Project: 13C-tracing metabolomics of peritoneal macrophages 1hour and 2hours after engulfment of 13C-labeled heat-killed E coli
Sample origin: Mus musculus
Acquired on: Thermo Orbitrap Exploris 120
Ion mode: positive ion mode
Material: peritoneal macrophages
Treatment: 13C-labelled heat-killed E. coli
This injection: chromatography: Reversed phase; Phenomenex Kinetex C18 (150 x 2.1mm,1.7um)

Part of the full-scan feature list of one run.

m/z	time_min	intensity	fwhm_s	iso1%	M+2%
355.876	3.93	7.8e4	12	-	-
175.480	3.93	6.2e4	2	-	-
122.964	3.94	1.3e5	10	-	-
145.985	3.94	9.2e4	5	-	-
114.558	3.94	6.3e4	3	-	-
284.911	3.94	7.6e4	5	-	-
97.992	3.94	7.2e4	5	-	-
154.993	3.95	2.4e5	1	-	-
88.076	3.95	8.2e4	8	-	-
202.011	3.95	7.8e4	5	-	-
96.961	3.96	2.0e5	2	-	-
110.026	3.96	1.8e5	3	-	-
119.029	3.96	2.7e5	2	-	-
131.035	3.96	1.6e5	2	-	-
190.967	3.96	6.0e4	3	-	-
133.033	3.96	5.8e4	6	-	-
154.994	3.97	1.2e5	5	-	-
89.501	3.97	9.2e4	8	-	-
143.959	3.97	1.8e5	2	-	-
133.975	3.97	1.3e5	1	-	-
173.958	3.97	8.9e4	5	-	-
123.049	3.97	6.2e4	3	-	-
167.013	3.97	5.3e5	11	-	-
89.011	3.97	2.1e5	3	-	-
160.972	3.97	9.5e4	13	-	-
115.979	3.97	6.5e4	9	-	-
156.991	3.98	1.0e6	2	-	-
83.038	3.98	1.0e5	5	-	-
261.465	3.98	9.5e4	5	-	-
92.006	3.98	8.9e4	11	-	-
136.463	3.98	7.9e4	2	-	-
154.486	3.98	7.7e4	4	-	-
69.494	3.98	7.4e4	2	-	-
200.988	3.98	1.3e5	2	-	-
113.519	3.98	1.1e5	2	-	-
158.966	3.98	9.4e4	3	-	-
74.531	3.98	8.6e4	2	-	-
235.000	3.98	6.8e4	5	-	-
177.973	3.98	6.5e4	10	-	-
159.958	3.98	5.7e4	1	-	-
316.891	3.98	5.7e4	14	-	-
227.983	3.99	5.3e5	14	-	-
154.994	3.99	1.6e5	8	-	-
163.991	3.99	1.6e5	4	-	-
190.993	3.99	1.3e5	9	-	-
201.991	3.99	1.0e5	3	-	-
186.993	3.99	1.0e5	13	-	-
69.495	3.99	8.2e4	4	-	-
114.558	3.99	7.0e4	2	-	-
170.488	3.99	5.7e4	3	-	-
204.967	3.99	5.0e5	17	-	-
149.956	3.99	2.3e5	6	-	-
131.035	3.99	1.6e5	3	-	-
91.009	3.99	1.2e5	6	-	-
199.013	3.99	8.2e4	11	-	-
386.874	3.99	7.1e4	11	-	-
133.927	3.99	6.8e4	15	-	-
227.944	3.99	6.7e4	1	-	-
197.993	4.00	2.4e5	9	-	-
236.939	4.00	1.5e5	3	-	-
320.884	4.00	1.5e5	2	-	-
167.982	4.00	1.1e5	10	-	-
214.004	4.00	8.9e4	14	-	-
288.892	4.00	8.9e4	11	-	-
102.509	4.00	8.9e4	5	-	-
408.788	4.00	8.2e4	12	-	-
140.962	4.00	7.0e4	4	-	-
332.887	4.00	5.6e4	6	-	-
193.999	4.00	5.6e4	4	-	-
294.863	4.00	3.2e5	10	-	-
184.961	4.00	2.3e5	14	-	-
300.921	4.00	9.9e4	15	-	-
250.973	4.00	7.2e4	8	-	-
308.887	4.00	6.7e4	5	-	-
304.892	4.01	8.3e5	17	-	-
147.971	4.01	7.5e5	11	-	-
242.035	4.01	2.9e5	9	-	-
114.972	4.01	1.6e5	13	-	-
182.981	4.01	1.5e5	2	-	-
302.896	4.01	1.4e5	10	-	-
174.977	4.01	1.2e5	12	-	-
170.469	4.01	1.1e5	10	-	-
117.935	4.01	1.1e5	7	-	-
177.975	4.01	9.2e4	7	-	-
184.990	4.01	7.8e4	3	-	-
163.965	4.01	6.1e4	6	-	-
196.997	4.01	5.7e4	8	-	-
217.998	4.01	2.9e5	16	-	-
247.943	4.01	1.5e5	23	-	-
83.536	4.01	1.3e5	2	-	-
225.987	4.01	8.1e4	7	-	-
145.930	4.01	6.8e4	5	-	-
163.491	4.01	6.5e4	5	-	-
271.895	4.01	6.3e4	1	-	-
303.884	4.01	2.2e5	11	-	-
318.908	4.01	9.8e4	5	-	-
163.984	4.01	8.6e4	11	-	-
153.998	4.01	6.5e4	5	-	-
78.500	4.01	6.3e4	2	-	-
135.945	4.01	6.0e4	4	-	-
115.964	4.02	9.4e5	7	-	-
148.977	4.02	6.3e5	6	-	-
159.965	4.02	4.1e5	14	-	-
200.991	4.02	1.6e5	14	-	-
275.889	4.02	1.2e5	11	-	-
182.980	4.02	1.1e5	4	-	-
190.004	4.02	1.1e5	17	-	-
217.003	4.02	9.5e4	13	-	-
100.932	4.02	7.7e4	12	-	-
126.956	4.02	7.6e4	9	-	-
402.821	4.02	6.3e4	5	-	-
138.980	4.02	5.7e4	2	-	-
299.913	4.02	4.3e5	14	-	-
449.814	4.02	1.2e5	9	-	-
363.790	4.02	1.1e5	14	-	-
92.522	4.02	9.5e4	7	-	-
154.979	4.02	9.0e4	3	-	-
166.954	4.02	5.7e4	4	-	-
175.977	4.02	5.6e4	16	-	-
156.976	4.03	3.5e5	5	-	-
219.019	4.03	2.0e5	15	-	-
96.961	4.03	2.0e5	7	-	-
105.520	4.03	1.7e5	8	-	-
182.990	4.03	1.3e5	5	-	-
173.001	4.03	8.9e4	3	-	-
481.725	4.03	7.5e4	13	-	-
293.855	4.03	5.6e4	5	-	-
276.897	4.03	5.9e5	17	-	-
258.886	4.03	1.7e5	9	-	-
202.012	4.03	1.0e5	4	-	-
174.021	4.03	1.0e5	19	-	-
125.536	4.03	9.1e4	5	-	-
117.025	4.03	5.6e4	3	-	-
140.041	4.03	5.5e4	3	-	-
130.967	4.04	8.8e5	20	-	-
148.977	4.04	6.5e5	19	-	-
155.003	4.04	1.6e5	15	-	-
246.863	4.04	9.9e4	7	-	-
297.917	4.04	7.3e4	7	-	-
170.980	4.04	7.3e4	4	-	-
161.494	4.04	7.0e4	7	-	-
288.919	4.04	6.1e4	6	-	-
128.951	4.04	1.1e6	14	-	-
130.533	4.04	1.0e6	2	-	-
119.029	4.04	2.2e5	7	-	-
133.975	4.04	1.5e5	6	-	-
175.492	4.04	8.5e4	1	-	-
254.949	4.04	7.7e4	9	-	-
170.488	4.04	7.2e4	5	-	-
404.816	4.05	2.2e5	15	-	-
296.860	4.05	1.2e5	9	-	-
156.994	4.05	8.7e4	9	-	-
127.967	4.05	8.1e4	8	-	-
173.985	4.05	5.6e4	6	-	-
264.873	4.05	5.4e4	5	-	-
132.978	4.05	8.7e4	13	-	-
173.960	4.05	7.9e4	6	-	-
96.011	4.05	5.7e4	8	-	-
182.988	4.06	2.7e5	1	-	-
146.961	4.06	2.4e5	15	-	-
182.980	4.06	1.2e5	6	-	-
154.986	4.06	1.2e5	2	-	-
202.016	4.06	1.1e5	9	-	-
101.012	4.06	1.1e5	14	-	-
329.919	4.06	9.3e4	6	-	-
69.495	4.06	6.6e4	2	-	-
170.981	4.06	6.5e4	3	-	-
133.530	4.06	5.8e4	2	-	-
156.966	4.06	6.6e5	16	-	-
202.012	4.06	9.2e4	3	-	-
303.904	4.06	8.5e4	11	-	-
86.006	4.06	7.4e4	6	-	-
113.518	4.06	6.3e4	2	-	-
167.070	4.06	5.9e4	2	-	-
131.035	4.06	1.5e5	5	-	-
278.897	4.06	8.2e4	10	-	-
394.788	4.06	7.6e4	6	-	-
248.902	4.06	6.9e4	7	-	-
274.901	4.07	1.1e5	4	-	-
160.970	4.07	9.1e4	11	-	-
132.975	4.07	7.8e4	19	-	-
267.268	4.07	6.7e4	5	-	-
227.201	4.07	6.3e4	10	-	-
249.957	4.07	6.1e4	1	-	-
318.908	4.07	5.9e4	5	-	-
113.518	4.07	5.5e4	2	-	-
170.985	4.07	7.6e4	10	-	-
148.472	4.07	6.5e4	3	-	-
117.025	4.07	6.2e4	10	-	-
119.957	4.07	5.5e4	6	-	-
237.221	4.07	5.5e4	3	-	-
190.967	4.08	7.2e4	15	-	-
172.990	4.08	6.4e4	6	-	-
197.001	4.08	1.0e5	12	-	-
69.994	4.08	7.4e4	7	-	-
211.941	4.08	5.9e4	2	-	-
130.979	4.08	5.7e4	8	-	-
111.522	4.09	9.1e5	5	-	-
133.975	4.09	1.3e5	5	-	-
89.003	4.09	8.8e4	7	-	-
